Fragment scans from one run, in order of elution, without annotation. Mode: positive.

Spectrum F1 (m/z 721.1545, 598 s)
120.985 ... 6%
209.032 ... 6%
215.158 ... 10%
244.169 ... 6%
267.023 ... 7%
285.845 ... 6%
291.221 ... 9%
307.966 ... 10%
349.937 ... 7%
467.313 ... 6%
505.336 ... 9%
559.015 ... 8%
664.042 ... 8%
668.009 ... 6%
712.566 ... 8%
717.432 ... 9%
717.483 ... 7%
718.508 ... 25%
718.996 ... 21%
719.429 ... 6%
719.581 ... 8%
721.154 ... 100%

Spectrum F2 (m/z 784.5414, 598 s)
150.119 ... 11%
173.090 ... 10%
221.111 ... 11%
235.159 ... 12%
328.036 ... 14%
453.008 ... 11%
571.012 ... 10%
621.208 ... 12%
664.447 ... 11%
665.012 ... 10%
681.969 ... 12%
734.600 ... 11%
741.018 ... 11%
781.544 ... 20%
781.965 ... 12%
782.055 ... 19%
782.289 ... 39%
782.372 ... 15%
782.458 ... 20%
782.553 ... 61%
782.794 ... 14%
784.542 ... 100%

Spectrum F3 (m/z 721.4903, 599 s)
139.081 ... 13%
186.125 ... 11%
207.098 ... 11%
228.819 ... 11%
233.173 ... 17%
253.871 ... 11%
350.280 ... 13%
477.311 ... 12%
491.347 ... 11%
545.742 ... 11%
553.878 ... 12%
563.377 ... 18%
605.377 ... 11%
621.422 ... 13%
670.946 ... 13%
685.438 ... 17%
718.490 ... 21%
718.514 ... 22%
719.004 ... 47%
719.516 ... 32%
719.988 ... 16%
721.491 ... 100%

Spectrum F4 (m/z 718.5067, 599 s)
81.030 ... 15%
173.092 ... 16%
209.143 ... 14%
320.122 ... 17%
344.225 ... 18%
393.263 ... 21%
394.759 ... 15%
403.318 ... 15%
447.292 ... 15%
465.368 ... 16%
493.085 ... 14%
512.669 ... 15%
576.364 ... 16%
653.416 ... 16%
670.339 ... 15%
711.137 ... 15%
715.398 ... 21%
715.540 ... 24%
716.472 ... 43%
716.538 ... 18%
716.723 ... 18%
718.504 ... 100%

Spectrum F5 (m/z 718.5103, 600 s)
81.032 ... 10%
97.065 ... 9%
109.100 ... 10%
115.075 ... 10%
117.085 ... 11%
181.049 ... 10%
209.069 ... 9%
271.113 ... 9%
311.301 ... 13%
325.889 ... 12%
344.903 ... 13%
380.248 ... 12%
391.292 ... 10%
408.273 ... 11%
514.278 ... 10%
648.070 ... 11%
679.433 ... 12%
715.802 ... 10%
716.151 ... 18%
716.514 ... 16%
716.638 ... 10%
718.500 ... 100%

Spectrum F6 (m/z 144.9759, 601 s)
121.965 ... 100%
123.963 ... 4%
131.961 ... 43%

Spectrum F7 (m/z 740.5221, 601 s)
80.948 ... 58%
158.983 ... 48%
211.094 ... 45%
264.177 ... 64%
279.125 ... 50%
289.035 ... 45%
292.183 ... 50%
312.299 ... 50%
416.272 ... 52%
418.987 ... 45%
554.368 ... 56%
567.280 ... 48%
662.208 ... 59%
685.452 ... 61%
699.986 ... 50%
719.973 ... 48%
721.178 ... 47%
737.556 ... 59%
738.030 ... 50%
738.341 ... 50%
738.502 ... 100%
739.006 ... 86%

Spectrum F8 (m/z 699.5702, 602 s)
88.049 ... 8%
217.113 ... 10%
233.172 ... 11%
240.163 ... 9%
244.170 ... 14%
254.191 ... 9%
267.181 ... 11%
325.106 ... 8%
393.188 ... 9%
398.268 ... 8%
467.806 ... 9%
496.319 ... 10%
496.778 ... 9%
505.333 ... 13%
506.345 ... 9%
670.447 ... 11%
696.137 ... 19%
696.491 ... 39%
696.992 ... 91%
697.486 ... 41%
697.566 ... 10%
699.570 ... 100%

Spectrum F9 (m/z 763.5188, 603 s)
100.110 ... 6%
101.070 ... 100%
101.090 ... 7%
137.054 ... 10%
247.833 ... 6%
409.780 ... 9%
411.784 ... 7%
429.113 ... 6%
481.334 ... 6%
496.326 ... 6%
533.869 ... 6%
541.033 ... 7%
544.551 ... 6%
612.407 ... 6%
637.388 ... 6%
657.391 ... 7%
706.489 ... 22%
749.667 ... 7%
760.509 ... 8%
760.799 ... 6%
761.049 ... 6%
761.569 ... 7%

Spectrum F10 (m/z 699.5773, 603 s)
81.027 ... 3%
205.140 ... 4%
213.112 ... 4%
215.149 ... 3%
286.860 ... 4%
306.201 ... 4%
312.343 ... 4%
330.245 ... 4%
351.229 ... 5%
371.249 ... 4%
380.261 ... 3%
466.291 ... 4%
496.321 ... 4%
524.327 ... 3%
654.351 ... 4%
696.141 ... 4%
696.484 ... 50%
696.997 ... 26%
697.491 ... 20%
697.634 ... 5%
698.001 ... 7%
699.574 ... 100%

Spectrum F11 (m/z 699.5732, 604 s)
115.074 ... 2%
175.129 ... 2%
177.121 ... 5%
286.849 ... 2%
312.221 ... 3%
325.228 ... 3%
409.280 ... 3%
438.281 ... 3%
441.314 ... 3%
491.345 ... 2%
495.315 ... 3%
497.147 ... 2%
525.393 ... 2%
611.070 ... 2%
623.111 ... 3%
659.119 ... 2%
695.811 ... 3%
696.489 ... 34%
696.991 ... 29%
697.361 ... 4%
697.493 ... 14%
699.576 ... 100%

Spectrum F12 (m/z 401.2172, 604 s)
80.944 ... 9%
101.062 ... 11%
123.040 ... 10%
208.039 ... 8%
211.932 ... 9%
217.990 ... 10%
232.923 ... 8%
253.100 ... 12%
271.116 ... 8%
278.074 ... 8%
280.102 ... 9%
324.079 ... 9%
342.015 ... 14%
345.996 ... 12%
352.678 ... 42%
353.184 ... 8%
353.672 ... 33%
355.946 ... 8%
388.711 ... 9%
389.709 ... 8%
391.200 ... 11%
399.309 ... 100%

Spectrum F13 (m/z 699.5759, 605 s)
197.122 ... 2%
215.142 ... 2%
233.178 ... 2%
267.194 ... 2%
286.864 ... 2%
287.694 ... 2%
380.242 ... 2%
389.253 ... 2%
409.266 ... 2%
487.333 ... 2%
488.383 ... 2%
526.375 ... 2%
569.395 ... 2%
695.736 ... 2%
695.979 ... 2%
696.240 ... 2%
696.489 ... 24%
696.718 ... 2%
696.990 ... 12%
697.502 ... 10%
697.570 ... 2%
699.574 ... 100%

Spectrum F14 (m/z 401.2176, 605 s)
100.936 ... 6%
115.962 ... 23%
134.994 ... 7%
147.118 ... 11%
150.983 ... 7%
192.001 ... 8%
220.982 ... 8%
227.967 ... 7%
228.943 ... 8%
259.053 ... 7%
264.026 ... 13%
307.977 ... 9%
343.219 ... 7%
345.165 ... 9%
352.684 ... 30%
353.189 ... 19%
353.679 ... 22%
354.171 ... 17%
354.684 ... 8%
360.176 ... 8%
377.994 ... 16%
399.306 ... 100%

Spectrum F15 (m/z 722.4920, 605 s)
439.200 ... 4%
495.263 ... 9%
551.329 ... 6%
607.395 ... 6%
663.460 ... 16%
664.450 ... 7%
685.437 ... 100%
686.440 ... 26%
719.003 ... 5%
720.824 ... 4%

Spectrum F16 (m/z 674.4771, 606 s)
123.042 ... 9%
125.057 ... 8%
127.147 ... 7%
182.019 ... 7%
218.091 ... 7%
271.103 ... 8%
282.260 ... 8%
289.150 ... 10%
333.188 ... 10%
351.217 ... 8%
370.415 ... 7%
474.654 ... 8%
475.267 ... 8%
488.938 ... 7%
505.184 ... 8%
579.457 ... 8%
585.953 ... 9%
616.511 ... 7%
670.570 ... 7%
672.011 ... 9%
672.963 ... 8%
674.473 ... 100%

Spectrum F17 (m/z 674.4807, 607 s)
101.099 ... 10%
171.068 ... 9%
191.972 ... 11%
233.183 ... 9%
253.285 ... 8%
285.072 ... 9%
311.296 ... 14%
331.066 ... 10%
371.200 ... 11%
387.382 ... 9%
403.247 ... 12%
541.259 ... 8%
545.525 ... 9%
563.870 ... 8%
603.534 ... 11%
605.108 ... 13%
605.709 ... 8%
607.312 ... 8%
636.426 ... 12%
671.223 ... 14%
672.843 ... 9%
674.478 ... 100%

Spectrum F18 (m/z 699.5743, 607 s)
80.948 ... 1%
176.128 ... 1%
210.985 ... 1%
211.147 ... 1%
217.110 ... 1%
248.162 ... 1%
267.180 ... 1%
273.151 ... 1%
273.197 ... 1%
325.156 ... 1%
400.760 ... 1%
432.210 ... 1%
457.817 ... 1%
468.306 ... 1%
525.847 ... 1%
639.364 ... 1%
696.488 ... 9%
696.995 ... 7%
697.438 ... 1%
697.491 ... 3%
697.547 ... 1%
699.574 ... 100%

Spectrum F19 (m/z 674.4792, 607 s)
80.944 ... 6%
99.115 ... 5%
113.075 ... 6%
117.099 ... 6%
141.165 ... 5%
214.137 ... 6%
251.122 ... 5%
253.107 ... 8%
297.119 ... 6%
309.167 ... 7%
311.150 ... 7%
311.334 ... 6%
341.977 ... 5%
361.228 ... 6%
379.750 ... 8%
435.286 ... 6%
438.795 ... 5%
536.036 ... 5%
671.483 ... 5%
672.007 ... 8%
672.552 ... 8%
674.477 ... 100%

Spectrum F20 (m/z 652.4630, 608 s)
154.970 ... 8%
221.114 ... 6%
235.142 ... 12%
247.139 ... 8%
262.293 ... 10%
288.359 ... 8%
313.255 ... 7%
335.239 ... 7%
338.187 ... 6%
351.216 ... 7%
457.046 ... 7%
484.989 ... 8%
532.991 ... 7%
556.707 ... 9%
611.000 ... 8%
649.375 ... 9%
649.451 ... 22%
649.546 ... 7%
649.988 ... 6%
650.269 ... 8%
650.658 ... 8%
652.460 ... 100%

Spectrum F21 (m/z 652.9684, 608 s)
93.068 ... 6%
153.101 ... 7%
175.920 ... 6%
209.073 ... 7%
224.181 ... 9%
311.311 ... 7%
335.120 ... 6%
341.072 ... 8%
357.078 ... 8%
367.201 ... 6%
396.319 ... 6%
397.137 ... 6%
457.243 ... 6%
584.012 ... 6%
585.947 ... 7%
612.001 ... 9%
649.418 ... 12%
649.993 ... 23%
650.446 ... 17%
650.640 ... 11%
651.353 ... 10%
652.963 ... 100%

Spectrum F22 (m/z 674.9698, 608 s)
195.120 ... 18%
236.995 ... 19%
253.104 ... 16%
261.136 ... 13%
270.308 ... 18%
301.953 ... 16%
375.361 ... 18%
433.266 ... 18%
461.302 ... 13%
467.984 ... 20%
542.705 ... 16%
549.256 ... 21%
551.340 ... 18%
563.731 ... 18%
623.754 ... 13%
631.027 ... 13%
671.355 ... 14%
671.964 ... 16%
672.505 ... 19%
672.692 ... 20%
673.010 ... 23%
674.980 ... 100%

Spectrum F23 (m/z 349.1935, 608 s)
125.060 ... 34%
163.079 ... 51%
167.066 ... 41%
190.060 ... 51%
194.961 ... 33%
225.110 ... 38%
235.087 ... 49%
236.073 ... 41%
236.977 ... 34%
255.983 ... 36%
263.110 ... 31%
265.933 ... 43%
275.134 ... 39%
281.169 ... 31%
291.130 ... 39%
293.136 ... 31%
295.680 ... 36%
311.139 ... 41%
333.224 ... 36%
333.308 ... 48%
347.169 ... 100%
347.219 ... 33%

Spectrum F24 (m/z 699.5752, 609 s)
99.080 ... 1%
143.087 ... 1%
157.123 ... 1%
195.804 ... 1%
244.167 ... 1%
278.936 ... 1%
306.208 ... 1%
313.057 ... 1%
345.228 ... 1%
351.718 ... 1%
398.778 ... 1%
426.270 ... 1%
438.288 ... 1%
467.176 ... 1%
555.381 ... 1%
696.206 ... 1%
696.487 ... 4%
696.987 ... 2%
697.488 ... 2%
697.577 ... 1%
698.005 ... 1%
699.575 ... 100%

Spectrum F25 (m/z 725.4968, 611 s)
159.118 ... 11%
175.130 ... 11%
228.141 ... 11%
256.091 ... 12%
306.204 ... 11%
325.889 ... 10%
403.948 ... 10%
497.957 ... 10%
558.056 ... 10%
663.462 ... 25%
685.436 ... 100%
686.438 ... 44%
687.436 ... 21%
692.577 ... 10%
698.935 ... 12%
712.680 ... 10%
715.432 ... 11%
721.509 ... 11%
723.277 ... 11%
723.556 ... 11%
723.989 ... 23%
725.503 ... 32%

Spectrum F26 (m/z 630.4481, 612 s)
117.088 ... 7%
122.984 ... 6%
196.077 ... 8%
213.991 ... 8%
217.107 ... 8%
218.127 ... 7%
242.025 ... 7%
262.136 ... 6%
294.957 ... 7%
329.142 ... 7%
345.277 ... 7%
369.019 ... 7%
389.245 ... 11%
389.780 ... 9%
403.203 ... 7%
478.140 ... 7%
518.002 ... 8%
626.888 ... 10%
627.312 ... 11%
627.964 ... 8%
628.473 ... 11%
630.448 ... 100%

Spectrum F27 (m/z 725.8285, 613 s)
101.089 ... 11%
157.125 ... 19%
244.178 ... 12%
247.160 ... 12%
282.885 ... 14%
322.329 ... 11%
327.152 ... 11%
403.084 ... 13%
494.327 ... 14%
503.321 ... 13%
680.690 ... 13%
685.444 ... 87%
686.440 ... 63%
687.422 ... 15%
710.756 ... 16%
723.046 ... 14%
723.494 ... 26%
723.577 ... 11%
723.993 ... 40%
724.045 ... 35%
724.250 ... 39%
725.834 ... 100%

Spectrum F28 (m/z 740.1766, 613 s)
203.078 ... 12%
235.155 ... 21%
345.235 ... 15%
362.244 ... 20%
379.173 ... 13%
416.949 ... 14%
431.788 ... 13%
439.220 ... 14%
439.804 ... 12%
518.841 ... 14%
600.939 ... 14%
607.413 ... 14%
613.993 ... 13%
686.803 ... 15%
724.042 ... 15%
735.860 ... 13%
737.257 ... 14%
737.529 ... 16%
738.002 ... 14%
738.500 ... 35%
738.602 ... 15%
740.166 ... 100%

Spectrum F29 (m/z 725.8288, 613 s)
201.038 ... 9%
263.136 ... 9%
371.253 ... 9%
409.774 ... 9%
559.791 ... 9%
663.461 ... 10%
669.963 ... 9%
679.470 ... 9%
685.432 ... 74%
686.401 ... 11%
686.442 ... 33%
687.201 ... 13%
687.450 ... 17%
722.162 ... 10%
722.796 ... 9%
723.482 ... 11%
723.745 ... 23%
723.855 ... 14%
723.998 ... 36%
724.107 ... 9%
724.235 ... 32%
725.828 ... 100%

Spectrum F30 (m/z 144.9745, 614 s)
121.966 ... 100%
123.963 ... 7%
131.962 ... 35%
133.961 ... 4%

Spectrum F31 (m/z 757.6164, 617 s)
230.149 ... 3%
238.073 ... 5%
255.054 ... 3%
291.857 ... 3%
331.253 ... 3%
379.961 ... 3%
501.337 ... 3%
510.348 ... 3%
534.251 ... 3%
629.327 ... 3%
639.028 ... 3%
753.612 ... 4%
754.501 ... 5%
754.586 ... 5%
754.862 ... 10%
755.180 ... 6%
755.444 ... 7%
755.492 ... 5%
755.552 ... 6%
755.634 ... 3%
755.854 ... 5%
757.617 ... 100%

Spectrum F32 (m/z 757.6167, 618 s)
123.043 ... 3%
147.085 ... 3%
169.084 ... 3%
200.953 ... 3%
209.071 ... 3%
215.152 ... 3%
262.939 ... 3%
327.215 ... 3%
408.250 ... 3%
571.440 ... 3%
589.476 ... 5%
714.473 ... 4%
736.741 ... 4%
746.740 ... 3%
754.537 ... 4%
754.831 ... 5%
754.995 ... 4%
755.171 ... 10%
755.555 ... 3%
755.616 ... 7%
755.821 ... 3%
757.615 ... 100%

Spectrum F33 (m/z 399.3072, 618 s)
80.950 ... 7%
103.035 ... 6%
109.102 ... 6%
113.067 ... 6%
115.958 ... 7%
117.958 ... 15%
131.086 ... 10%
167.955 ... 6%
179.065 ... 8%
198.121 ... 5%
226.081 ... 6%
228.941 ... 10%
241.945 ... 8%
245.017 ... 5%
251.124 ... 5%
267.947 ... 5%
327.983 ... 6%
352.920 ... 5%
368.002 ... 5%
377.999 ... 5%
397.300 ... 9%
399.310 ... 100%

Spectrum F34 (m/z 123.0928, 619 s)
80.937 ... 12%
83.060 ... 11%
123.089 ... 100%

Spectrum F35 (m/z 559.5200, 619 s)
123.038 ... 7%
134.097 ... 7%
156.140 ... 9%
210.088 ... 7%
219.155 ... 8%
223.096 ... 9%
279.123 ... 6%
281.296 ... 14%
282.278 ... 18%
315.190 ... 10%
327.181 ... 8%
419.321 ... 6%
438.231 ... 11%
519.306 ... 7%
544.009 ... 9%
556.344 ... 16%
556.761 ... 8%
557.263 ... 7%
557.294 ... 10%
557.337 ... 7%
557.855 ... 7%
559.513 ... 100%

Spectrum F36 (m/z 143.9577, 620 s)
115.964 ... 4%
121.966 ... 100%
126.965 ... 3%
131.941 ... 4%
131.962 ... 59%

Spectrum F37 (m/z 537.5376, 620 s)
150.997 ... 7%
197.134 ... 6%
203.060 ... 10%
217.109 ... 8%
237.110 ... 7%
238.112 ... 6%
281.298 ... 17%
282.282 ... 100%
283.284 ... 19%
284.285 ... 8%
299.310 ... 13%
300.307 ... 7%
311.003 ... 9%
311.146 ... 6%
365.119 ... 11%
369.142 ... 9%
483.803 ... 6%
534.529 ... 11%
535.045 ... 6%
535.281 ... 8%
535.315 ... 8%
537.531 ... 68%

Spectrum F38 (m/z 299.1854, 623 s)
80.943 ... 8%
114.929 ... 6%
161.979 ... 6%
188.132 ... 8%
239.237 ... 5%
265.149 ... 5%
282.196 ... 6%
282.276 ... 5%
299.184 ... 100%

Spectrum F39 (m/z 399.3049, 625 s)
82.059 ... 4%
97.108 ... 5%
115.962 ... 9%
117.957 ... 6%
135.972 ... 5%
137.124 ... 4%
177.982 ... 4%
193.084 ... 4%
193.115 ... 4%
201.044 ... 4%
209.086 ... 4%
247.928 ... 4%
265.023 ... 4%
267.117 ... 4%
269.104 ... 4%
281.113 ... 6%
368.002 ... 4%
378.003 ... 16%
379.290 ... 4%
397.186 ... 4%
397.288 ... 12%
399.308 ... 100%

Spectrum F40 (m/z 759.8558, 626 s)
757.616 ... 100%
759.857 ... 12%

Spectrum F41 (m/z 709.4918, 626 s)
108.086 ... 34%
151.037 ... 33%
166.092 ... 20%
173.067 ... 20%
185.118 ... 20%
211.087 ... 25%
222.070 ... 23%
271.147 ... 27%
289.153 ... 23%
308.897 ... 26%
409.265 ... 21%
435.285 ... 30%
447.297 ... 24%
525.341 ... 22%
574.157 ... 30%
612.414 ... 23%
647.414 ... 24%
681.209 ... 27%
701.097 ... 26%
705.536 ... 21%
707.484 ... 43%
709.483 ... 100%

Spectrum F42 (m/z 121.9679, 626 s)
92.042 ... 6%
107.060 ... 6%
121.964 ... 100%

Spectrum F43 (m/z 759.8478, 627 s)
101.070 ... 3%
117.087 ... 4%
186.125 ... 5%
435.312 ... 4%
589.087 ... 4%
652.443 ... 3%
725.542 ... 3%
757.619 ... 100%
758.204 ... 3%
759.847 ... 18%

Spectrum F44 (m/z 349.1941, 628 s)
80.951 ... 49%
117.960 ... 59%
181.171 ... 45%
217.020 ... 47%
230.059 ... 33%
291.084 ... 41%
309.192 ... 41%
324.977 ... 49%
347.176 ... 100%

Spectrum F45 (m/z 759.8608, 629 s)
159.142 ... 10%
179.105 ... 11%
259.150 ... 8%
398.275 ... 11%
420.948 ... 9%
453.293 ... 9%
556.953 ... 8%
559.502 ... 8%
591.021 ... 10%
702.727 ... 9%
755.825 ... 8%
756.097 ... 10%
756.227 ... 12%
756.379 ... 14%
756.873 ... 8%
757.188 ... 9%
757.567 ... 12%
757.620 ... 34%
757.884 ... 13%
758.144 ... 9%
758.194 ... 9%
759.854 ... 100%

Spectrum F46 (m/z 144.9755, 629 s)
121.965 ... 100%
123.966 ... 7%
131.961 ... 38%
